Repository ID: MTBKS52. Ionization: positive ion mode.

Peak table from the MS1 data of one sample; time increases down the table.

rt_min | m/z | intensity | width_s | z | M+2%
3.13 | 157.080 | 1.1e1 | 5 | - | -
3.15 | 110.020 | 1.4e1 | 5 | - | -
3.16 | 416.250 | 1.1e1 | 5 | - | -
3.17 | 186.957 | 3.4e1 | 10 | - | -
3.17 | 141.958 | 2.5e1 | 5 | - | -
3.18 | 223.108 | 4.8e1 | 3 | - | -
3.18 | 288.195 | 2.5e1 | 6 | - | -
3.19 | 261.151 | 2.4e1 | 2 | - | -
3.20 | 209.090 | 2.8e1 | 4 | - | -
3.21 | 483.050 | 6.0e1 | 3 | - | -
3.22 | 353.089 | 6.2e1 | 3 | - | -
3.22 | 308.175 | 2.9e1 | 3 | - | -
3.22 | 140.049 | 1.9e1 | 3 | - | -
3.22 | 309.166 | 1.2e1 | 3 | - | -
3.22 | 169.979 | 1.0e1 | 4 | - | -
3.23 | 406.142 | 5.2e1 | 2 | - | -
3.24 | 145.933 | 1.1e1 | 8 | - | -
3.24 | 430.257 | 8.3e0 | 5 | - | -
3.26 | 743.212 | 2.5e1 | 4 | - | -
3.26 | 530.262 | 1.7e1 | 6 | 2 | -
3.26 | 229.155 | 1.5e1 | 3 | - | -
3.27 | 158.004 | 2.1e1 | 3 | - | -
3.28 | 342.716 | 1.5e1 | 3 | - | -
3.30 | 362.206 | 1.8e1 | 4 | - | -
3.31 | 417.250 | 1.6e1 | 6 | - | -
3.31 | 394.200 | 1.5e1 | 3 | - | -
3.32 | 114.970 | 1.1e1 | 4 | - | -
3.34 | 551.271 | 9.1e0 | 2 | - | -
3.35 | 159.968 | 9.1e0 | 4 | - | -
3.37 | 186.961 | 3.1e1 | 16 | - | -
3.37 | 145.086 | 2.1e1 | 3 | - | -
3.37 | 158.002 | 1.6e1 | 11 | - | -
3.37 | 100.508 | 1.5e1 | 8 | - | -
3.37 | 321.119 | 9.9e0 | 3 | - | -
3.40 | 389.234 | 4.0e1 | 4 | - | -
3.40 | 111.021 | 2.2e1 | 10 | - | -
3.42 | 141.962 | 3.7e1 | 17 | - | -
3.42 | 339.112 | 2.6e1 | 2 | - | -
3.43 | 503.220 | 3.0e1 | 5 | - | -
3.43 | 114.974 | 1.1e1 | 8 | - | -
3.44 | 149.074 | 9.9e0 | 5 | - | -
3.46 | 147.045 | 2.7e1 | 3 | - | -
3.47 | 197.085 | 2.0e1 | 2 | - | -
3.47 | 417.242 | 1.4e1 | 4 | - | -
3.47 | 130.012 | 9.1e0 | 5 | - | -
3.48 | 113.965 | 5.5e1 | 42 | - | -
3.48 | 316.225 | 5.0e1 | 2 | - | -
3.50 | 474.273 | 1.0e1 | 3 | - | -
3.51 | 391.200 | 3.0e1 | 3 | - | -
3.52 | 111.017 | 2.7e1 | 7 | - | -
3.53 | 300.198 | 2.7e1 | 3 | - | -
3.54 | 457.111 | 6.1e1 | 4 | - | -
3.55 | 363.107 | 5.5e1 | 3 | - | -
3.55 | 595.300 | 3.1e1 | 3 | - | -
3.55 | 504.255 | 1.0e1 | 6 | - | -
3.56 | 342.179 | 3.6e1 | 4 | - | -
3.56 | 744.211 | 2.8e1 | 3 | - | -
3.56 | 139.032 | 1.1e1 | 6 | - | -
3.57 | 328.222 | 1.3e1 | 4 | - | -
3.58 | 245.188 | 3.9e1 | 3 | - | -
3.58 | 116.071 | 1.4e1 | 10 | - | -
3.58 | 100.508 | 9.1e0 | 11 | - | -
3.59 | 683.064 | 1.6e1 | 2 | - | -
3.60 | 681.078 | 3.2e1 | 3 | - | -
3.61 | 597.141 | 5.9e1 | 3 | - | -
3.61 | 636.068 | 1.4e1 | 5 | - | -
3.62 | 427.162 | 3.9e1 | 3 | - | -
3.62 | 693.086 | 1.4e1 | 3 | - | -
3.62 | 512.278 | 1.0e1 | 4 | - | -
3.65 | 727.220 | 4.6e1 | 8 | - | -
3.65 | 186.959 | 3.1e1 | 16 | - | -
3.65 | 565.154 | 2.1e1 | 7 | - | -
3.66 | 128.954 | 3.8e1 | 41 | - | -
3.66 | 431.100 | 2.1e1 | 4 | - | -
3.66 | 110.021 | 1.1e1 | 6 | - | -
3.68 | 293.125 | 6.2e1 | 3 | - | -
3.69 | 611.156 | 4.5e1 | 4 | - | -
3.69 | 147.044 | 4.5e1 | 3 | - | -
3.69 | 112.015 | 1.1e1 | 5 | - | -
3.69 | 130.004 | 8.5e0 | 7 | - | -
3.70 | 110.016 | 1.1e1 | 10 | - | -
3.70 | 114.973 | 9.1e0 | 5 | - | -
3.70 | 115.963 | 9.6e0 | 10 | - | -
3.71 | 161.053 | 1.0e1 | 3 | - | -
3.72 | 366.140 | 1.6e1 | 4 | - | -
3.72 | 617.265 | 1.2e1 | 4 | - | -
3.72 | 745.204 | 1.1e1 | 3 | - | -
3.72 | 453.229 | 9.1e0 | 3 | - | -
3.73 | 459.280 | 2.9e1 | 2 | - | -
3.73 | 420.760 | 2.0e1 | 3 | - | -
3.75 | 186.960 | 2.9e1 | 8 | - | -
3.75 | 130.968 | 4.2e1 | 18 | - | -
3.75 | 141.963 | 3.5e1 | 2 | - | -
3.76 | 667.855 | 5.3e1 | 3 | - | -
3.76 | 518.274 | 1.0e1 | 3 | - | -
3.77 | 111.986 | 1.2e1 | 7 | - | -
3.79 | 598.141 | 2.3e1 | 6 | - | -
3.80 | 603.130 | 5.1e1 | 3 | - | -
3.80 | 1794.355 | 2.7e1 | 4 | 1 | 97
3.80 | 724.047 | 2.6e1 | 4 | - | -
3.81 | 614.144 | 5.6e1 | 6 | - | -
3.81 | 564.150 | 4.3e1 | 5 | - | -
3.81 | 1212.239 | 1.7e1 | 3 | - | -
3.81 | 263.144 | 1.4e1 | 3 | - | -
3.81 | 317.525 | 9.1e0 | 4 | - | -
3.81 | 607.600 | 5.7e1 | 5 | - | -
3.81 | 318.200 | 3.5e1 | 4 | - | -
3.82 | 924.625 | 1.4e1 | 4 | - | -
3.82 | 112.015 | 1.1e1 | 5 | - | -
3.83 | 728.219 | 5.0e1 | 2 | - | -
3.83 | 158.007 | 1.6e1 | 3 | - | -
3.83 | 724.072 | 1.4e1 | 4 | - | -
3.83 | 392.191 | 1.0e1 | 3 | - | -
3.83 | 114.976 | 9.1e0 | 5 | - | -
3.84 | 338.550 | 3.3e1 | 7 | - | -
3.84 | 113.963 | 3.0e1 | 5 | - | -
3.85 | 619.097 | 3.0e1 | 4 | - | -
3.85 | 629.142 | 2.1e1 | 6 | - | -
3.86 | 1216.232 | 4.7e1 | 6 | - | -
3.86 | 1185.219 | 2.1e1 | 4 | - | -
3.86 | 600.122 | 5.1e1 | 4 | - | -
3.87 | 407.167 | 2.5e1 | 5 | - | -
3.87 | 423.173 | 2.2e1 | 3 | - | -
3.87 | 377.145 | 1.7e1 | 4 | - | -
3.88 | 618.069 | 3.1e1 | 4 | - | -
3.89 | 1182.219 | 4.3e1 | 3 | - | -
3.89 | 341.144 | 3.1e1 | 3 | - | -
3.89 | 593.120 | 2.2e1 | 3 | - | -
3.89 | 660.078 | 1.3e1 | 3 | - | -
3.89 | 263.135 | 1.2e1 | 3 | - | -
3.91 | 1228.240 | 3.8e1 | 3 | - | -
3.91 | 111.983 | 1.0e1 | 5 | - | -
3.92 | 628.157 | 1.8e1 | 4 | - | -
3.92 | 210.159 | 1.1e1 | 4 | - | -
3.93 | 633.145 | 5.5e1 | 5 | - | -
3.93 | 649.122 | 3.1e1 | 4 | - | -
3.93 | 625.153 | 3.1e1 | 4 | - | -
3.93 | 1243.287 | 2.8e1 | 3 | - | -
3.94 | 557.108 | 1.0e1 | 3 | - | -
3.96 | 179.070 | 1.4e1 | 5 | - | -
3.97 | 758.220 | 5.7e1 | 5 | - | -
3.97 | 177.055 | 1.9e1 | 4 | - | -
3.97 | 112.958 | 9.1e0 | 7 | - | -
3.97 | 175.148 | 3.1e1 | 3 | - | -
3.98 | 552.305 | 4.5e1 | 2 | - | -
3.98 | 557.266 | 1.6e1 | 3 | - | -
3.99 | 583.157 | 2.5e1 | 3 | - | -
4.00 | 113.966 | 4.2e1 | 22 | - | -
4.00 | 141.961 | 3.4e1 | 10 | - | -
4.01 | 128.955 | 3.0e1 | 3 | - | -
4.01 | 394.209 | 2.2e1 | 5 | - | -
4.01 | 360.208 | 1.9e1 | 4 | - | -
4.02 | 643.162 | 1.9e1 | 3 | - | -
4.03 | 186.960 | 2.4e1 | 6 | - | -
4.03 | 173.131 | 2.1e1 | 3 | - | -
4.03 | 102.014 | 1.1e1 | 4 | - | -
4.04 | 667.118 | 2.2e1 | 4 | - | -
4.05 | 433.121 | 5.0e1 | 5 | - | -
4.05 | 664.084 | 3.3e1 | 6 | - | -
4.06 | 587.139 | 5.1e1 | 3 | - | -
4.06 | 618.073 | 4.3e1 | 3 | - | -
4.08 | 1070.120 | 5.8e1 | 2 | - | -
4.08 | 293.069 | 4.8e1 | 3 | - | -
4.08 | 431.264 | 3.8e1 | 4 | - | -
4.08 | 503.205 | 2.1e1 | 3 | - | -
4.11 | 471.088 | 2.7e1 | 3 | - | -
4.12 | 481.102 | 3.8e1 | 5 | - | -
4.12 | 151.041 | 3.5e1 | 3 | - | -
4.13 | 159.102 | 4.6e1 | 4 | - | -
4.13 | 128.956 | 2.9e1 | 5 | - | -
4.13 | 691.331 | 2.8e1 | 4 | - | -
4.14 | 570.494 | 1.3e1 | 4 | - | -
4.15 | 591.611 | 5.0e1 | 3 | - | -
4.15 | 593.126 | 4.6e1 | 3 | - | -
4.15 | 549.143 | 3.5e1 | 3 | - | -
4.15 | 603.111 | 3.4e1 | 3 | - | -
4.15 | 141.054 | 1.9e1 | 2 | - | -
4.16 | 1184.243 | 6.3e1 | 4 | 1 | -
4.16 | 664.077 | 6.0e1 | 3 | - | -
4.16 | 587.129 | 6.0e1 | 3 | - | -
4.16 | 1748.366 | 3.9e1 | 3 | - | -
4.16 | 310.036 | 1.8e1 | 4 | - | -
4.17 | 900.641 | 1.9e1 | 3 | - | -
4.17 | 583.105 | 1.1e1 | 3 | - | -
4.19 | 111.987 | 1.1e1 | 3 | - | -
4.19 | 110.017 | 1.1e1 | 2 | - | -
4.20 | 169.976 | 9.1e0 | 5 | - | -
4.21 | 113.964 | 3.9e1 | 5 | - | -
4.21 | 587.145 | 2.7e1 | 3 | - | -
4.22 | 634.227 | 5.7e1 | 4 | - | -
4.23 | 141.957 | 2.9e1 | 12 | - | -
4.23 | 158.002 | 1.6e1 | 5 | - | -
4.24 | 592.251 | 3.0e1 | 3 | - | -
4.24 | 111.982 | 1.1e1 | 3 | - | -
4.24 | 111.020 | 4.1e1 | 8 | - | -
4.24 | 128.955 | 3.8e1 | 6 | - | -
4.25 | 186.964 | 2.5e1 | 6 | - | -
4.25 | 110.020 | 1.0e1 | 4 | - | -
4.26 | 449.104 | 5.7e1 | 5 | - | -
4.27 | 598.946 | 5.5e1 | 3 | - | -
